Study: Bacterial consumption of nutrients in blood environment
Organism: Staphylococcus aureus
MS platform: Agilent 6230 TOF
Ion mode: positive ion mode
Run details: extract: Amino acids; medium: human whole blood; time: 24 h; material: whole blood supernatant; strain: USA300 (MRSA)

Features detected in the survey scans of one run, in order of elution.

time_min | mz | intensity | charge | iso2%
23.23 | 327.144 | 1.2e4 | - | -
23.23 | 276.092 | 7.5e3 | - | -
23.25 | 315.025 | 8.5e3 | - | -
23.25 | 219.137 | 7.1e3 | - | -
23.25 | 351.181 | 7.0e3 | - | -
23.27 | 277.127 | 1.1e4 | - | -
23.27 | 236.124 | 9.3e3 | - | -
23.27 | 216.089 | 8.3e3 | - | -
23.27 | 294.014 | 6.8e3 | - | -
23.28 | 399.247 | 7.2e3 | - | -
23.28 | 159.081 | 6.3e3 | - | -
23.28 | 250.177 | 6.3e3 | - | -
23.30 | 266.113 | 7.6e3 | - | -
23.30 | 362.979 | 6.7e3 | - | -
23.32 | 290.128 | 6.6e3 | - | -
23.33 | 270.116 | 1.3e4 | - | -
23.33 | 337.058 | 1.0e4 | - | -
23.33 | 292.143 | 6.9e3 | - | -
23.33 | 339.160 | 6.3e3 | - | -
23.35 | 322.184 | 1.7e4 | - | -
23.35 | 192.083 | 9.2e3 | - | -
23.37 | 159.012 | 1.4e4 | - | -
23.37 | 291.104 | 1.1e4 | - | -
23.37 | 172.088 | 1.0e4 | - | -
23.37 | 321.026 | 7.3e3 | - | -
23.38 | 127.069 | 3.0e4 | - | -
23.38 | 154.073 | 6.9e3 | - | -
23.38 | 248.152 | 6.7e3 | - | -
23.40 | 76.039 | 1.6e4 | - | -
23.42 | 279.133 | 1.5e4 | - | -
23.42 | 142.070 | 1.1e4 | - | -
23.42 | 176.042 | 6.8e3 | - | -
23.42 | 321.139 | 6.3e3 | - | -
23.43 | 170.078 | 1.3e4 | - | -
23.43 | 262.100 | 1.2e4 | - | -
23.43 | 280.157 | 1.0e4 | - | -
23.43 | 62.490 | 6.8e3 | - | -
23.45 | 84.995 | 1.2e4 | - | -
23.45 | 280.161 | 1.1e4 | - | -
23.45 | 277.131 | 1.1e4 | - | -
23.45 | 381.208 | 6.7e3 | - | -
23.47 | 272.104 | 8.8e3 | - | -
23.47 | 266.113 | 8.2e3 | - | -
23.48 | 159.008 | 1.4e4 | - | -
23.48 | 352.954 | 8.7e3 | - | -
23.50 | 232.151 | 8.5e3 | - | -
23.52 | 314.002 | 8.3e3 | - | -
23.52 | 264.105 | 6.9e3 | - | -
23.52 | 256.114 | 6.5e3 | - | -
23.53 | 203.062 | 1.8e4 | - | -
23.53 | 235.122 | 1.7e4 | - | -
23.53 | 278.214 | 1.7e4 | - | -
23.53 | 281.138 | 1.2e4 | - | -
23.53 | 315.024 | 8.9e3 | - | -
23.55 | 278.203 | 1.9e4 | - | -
23.55 | 279.128 | 1.4e4 | - | -
23.55 | 199.087 | 9.9e3 | - | -
23.55 | 172.089 | 8.8e3 | - | -
23.55 | 176.044 | 8.5e3 | - | -
23.55 | 322.241 | 8.4e3 | - | -
23.55 | 104.059 | 6.6e3 | - | -
23.57 | 313.161 | 1.0e4 | - | -
23.57 | 189.063 | 7.5e3 | - | -
23.57 | 328.973 | 6.3e3 | - | -
23.58 | 115.081 | 1.3e4 | - | -
23.58 | 290.123 | 6.7e3 | - | -
23.60 | 240.126 | 9.3e3 | - | -
23.62 | 192.084 | 1.0e4 | - | -
23.62 | 254.116 | 8.7e3 | - | -
23.63 | 144.116 | 1.7e4 | - | -
23.63 | 212.108 | 7.8e3 | - | -
23.65 | 297.157 | 1.3e4 | - | -
23.65 | 224.108 | 7.7e3 | - | -
23.67 | 150.571 | 7.2e3 | - | -
23.67 | 147.003 | 6.6e3 | - | -
23.68 | 200.006 | 1.2e4 | - | -
23.68 | 297.151 | 1.1e4 | - | -
23.68 | 272.968 | 6.8e3 | - | -
23.72 | 167.074 | 1.7e4 | - | -
23.72 | 323.158 | 1.0e4 | - | -
23.72 | 315.031 | 8.0e3 | - | -
23.73 | 104.099 | 1.3e4 | - | -
23.78 | 281.141 | 1.3e4 | - | -
23.78 | 200.032 | 1.2e4 | - | -
23.78 | 199.086 | 9.1e3 | - | -
23.78 | 294.012 | 6.3e3 | - | -
23.82 | 306.139 | 6.9e3 | - | -
23.82 | 377.983 | 6.5e3 | - | -
23.82 | 159.079 | 6.4e3 | - | -
23.85 | 235.126 | 1.8e4 | - | -
23.85 | 189.062 | 6.9e3 | - | -
23.87 | 224.105 | 7.3e3 | - | -
23.87 | 362.980 | 6.6e3 | - | -
23.92 | 203.058 | 1.7e4 | - | -
23.92 | 203.098 | 9.3e3 | - | -
